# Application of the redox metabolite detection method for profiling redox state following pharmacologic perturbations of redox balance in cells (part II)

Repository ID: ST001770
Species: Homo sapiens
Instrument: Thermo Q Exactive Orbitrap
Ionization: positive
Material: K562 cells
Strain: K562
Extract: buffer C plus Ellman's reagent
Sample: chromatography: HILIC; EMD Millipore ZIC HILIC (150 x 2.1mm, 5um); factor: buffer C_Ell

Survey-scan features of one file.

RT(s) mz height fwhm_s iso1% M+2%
14 75.100 4.1e6 22 - -
28 74.096 6.8e7 14 - -
38 124.087 4.3e6 26 - -
41 74.096 5.5e7 6 - -
44 74.096 5.3e7 18 - -
46 130.159 5.3e6 21 - -
58 124.087 4.4e6 13 - -
61 74.096 4.8e7 5 - -
72 139.123 1.1e6 33 - -
74 102.128 2.3e6 35 - -
78 74.096 4.2e7 17 - -
89 124.087 4.5e6 43 - -
89 146.165 1.1e6 22 - -
94 74.096 3.4e7 7 - -
96 930.423 3.2e6 6 - -
96 885.365 2.5e6 9 44 -
96 339.288 2.3e6 9 - -
96 577.518 2.2e6 11 - -
96 902.391 1.8e6 9 - -
96 838.556 1.6e6 6 - -
96 603.533 1.2e6 6 - -
96 836.540 1.2e6 9 - -
98 74.096 3.4e7 17 - -
98 750.537 3.3e6 15 46 -
98 684.201 2.7e6 11 56 62
98 748.521 2.5e6 13 52 -
98 611.183 2.4e6 11 58 -
98 84.619 2.3e6 6 - -
98 790.535 1.5e6 11 45 -
98 880.585 1.1e6 13 60 -
98 740.520 1.1e6 19 39 -
100 808.582 3.1e7 13 51 -
100 391.283 2.7e7 11 25 -
100 436.341 2.2e7 9 27 5
100 806.567 2.1e7 13 51 -
100 834.598 1.7e7 13 52 -
100 810.597 1.3e7 15 44 -
100 832.583 1.2e7 11 51 -
100 780.551 8.9e6 13 53 -
100 149.023 5.7e6 11 8 -
